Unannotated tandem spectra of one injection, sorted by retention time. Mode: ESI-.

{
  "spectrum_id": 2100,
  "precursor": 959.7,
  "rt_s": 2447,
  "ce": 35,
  "x": [929.3, 602.4, 870.8, 717.7],
  "y": [999, 406, 366, 264]
}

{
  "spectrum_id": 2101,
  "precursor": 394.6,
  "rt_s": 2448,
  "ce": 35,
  "x": [376.9, 375.8, 350.1, 349.2, 385.8, 290.9, 350.9, 307.1, 335.6, 358.3, 348.1, 303.4, 248.0, 364.9, 337.0, 367.2, 304.9, 372.9, 222.9, 293.2],
  "y": [999, 987, 643, 551, 448, 370, 369, 323, 317, 306, 298, 269, 223, 188, 173, 155, 137, 94, 79, 56]
}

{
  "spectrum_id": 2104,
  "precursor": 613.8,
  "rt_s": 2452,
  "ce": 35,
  "x": [568.1, 592.6, 459.8, 556.6, 569.1, 577.0, 405.3, 596.2, 567.5, 591.2, 448.0, 613.9, 546.2, 357.2, 552.9, 532.2, 505.9, 585.7, 577.7, 595.1, 540.7, 501.3, 590.3, 575.2, 440.0, 549.2, 571.7, 548.6],
  "y": [999, 924, 886, 755, 751, 725, 678, 619, 591, 528, 507, 432, 401, 350, 318, 280, 268, 268, 261, 258, 248, 230, 205, 192, 188, 180, 142, 139]
}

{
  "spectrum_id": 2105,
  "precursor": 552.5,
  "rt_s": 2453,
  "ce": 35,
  "x": [533.8, 542.9, 534.7, 467.3, 530.9, 505.5, 506.6, 516.2, 477.8, 464.0, 520.3, 532.9, 512.9, 523.5, 407.7, 491.9, 552.1, 481.9, 508.8, 514.1, 489.1, 458.1, 416.5, 521.9, 424.0, 544.0],
  "y": [999, 996, 589, 532, 479, 396, 365, 322, 317, 303, 294, 232, 215, 197, 176, 170, 146, 135, 128, 120, 118, 118, 113, 110, 104, 80]
}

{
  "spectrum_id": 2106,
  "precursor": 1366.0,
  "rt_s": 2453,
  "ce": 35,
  "x": [1258.3, 1366.1, 1347.6],
  "y": [999, 609, 419]
}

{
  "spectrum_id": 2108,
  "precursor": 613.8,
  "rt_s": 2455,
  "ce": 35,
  "x": [605.2, 568.0, 595.8, 591.0, 592.0, 566.9, 542.4, 572.9, 518.2, 581.5, 554.6, 524.0, 586.7, 526.0, 568.9, 614.0, 529.8, 551.5, 545.2, 496.2, 569.7, 557.3],
  "y": [999, 937, 867, 788, 553, 344, 266, 252, 193, 184, 178, 174, 148, 133, 119, 117, 99, 63, 58, 58, 53, 49]
}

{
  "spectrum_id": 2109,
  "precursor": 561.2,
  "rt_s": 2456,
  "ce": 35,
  "x": [413.4, 515.2, 522.8, 543.2, 475.7, 538.0, 473.5, 525.1, 498.9, 339.3, 543.9, 501.4, 432.6, 487.8, 516.9, 406.9, 447.3, 470.9, 415.6, 494.0, 541.8, 436.9, 530.9, 500.1],
  "y": [999, 890, 528, 428, 336, 301, 269, 250, 235, 216, 199, 161, 155, 136, 135, 98, 96, 91, 70, 69, 62, 61, 42, 41]
}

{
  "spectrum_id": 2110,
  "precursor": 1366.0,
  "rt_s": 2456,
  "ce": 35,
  "x": [1293.7, 1349.7],
  "y": [999, 784]
}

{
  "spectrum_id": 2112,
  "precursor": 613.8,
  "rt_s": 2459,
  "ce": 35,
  "x": [568.0, 580.4, 594.5, 575.9, 524.1, 518.1, 545.8, 410.1, 554.8, 529.6, 578.1, 430.9, 524.8, 609.9, 595.6, 507.3, 549.9, 569.9, 604.8, 552.8, 522.3, 468.1, 437.2],
  "y": [999, 874, 839, 504, 488, 462, 409, 383, 374, 317, 313, 310, 287, 260, 258, 225, 222, 216, 204, 195, 160, 108, 81]
}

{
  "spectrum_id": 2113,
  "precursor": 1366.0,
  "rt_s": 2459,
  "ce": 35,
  "x": [1285.1, 1351.2],
  "y": [999, 407]
}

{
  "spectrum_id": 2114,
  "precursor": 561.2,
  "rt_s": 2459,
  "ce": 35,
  "x": [515.0, 542.8, 546.3, 538.3, 403.2, 299.0, 553.1, 439.8, 525.8, 530.0, 499.0, 477.0, 539.3, 352.1, 415.8, 515.7, 500.0, 543.7, 430.1, 494.3, 229.0, 462.9, 209.0, 429.4, 383.1, 517.1],
  "y": [999, 983, 811, 413, 318, 277, 260, 238, 218, 212, 200, 188, 185, 171, 163, 151, 142, 124, 118, 117, 76, 69, 63, 57, 51, 33]
}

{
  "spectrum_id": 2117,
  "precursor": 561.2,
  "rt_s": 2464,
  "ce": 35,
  "x": [542.7, 538.2, 498.7, 500.9, 514.9, 543.8, 552.3, 561.0, 531.9, 539.0, 487.9, 465.1, 437.6, 523.9, 533.8, 517.5, 524.6, 473.0, 547.0, 303.2],
  "y": [999, 408, 393, 310, 309, 272, 210, 167, 149, 148, 142, 140, 133, 78, 77, 65, 57, 44, 44, 35]
}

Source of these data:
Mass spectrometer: LTQ-FT (Thermo Fisher Scientific)
This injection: blank injection
Study: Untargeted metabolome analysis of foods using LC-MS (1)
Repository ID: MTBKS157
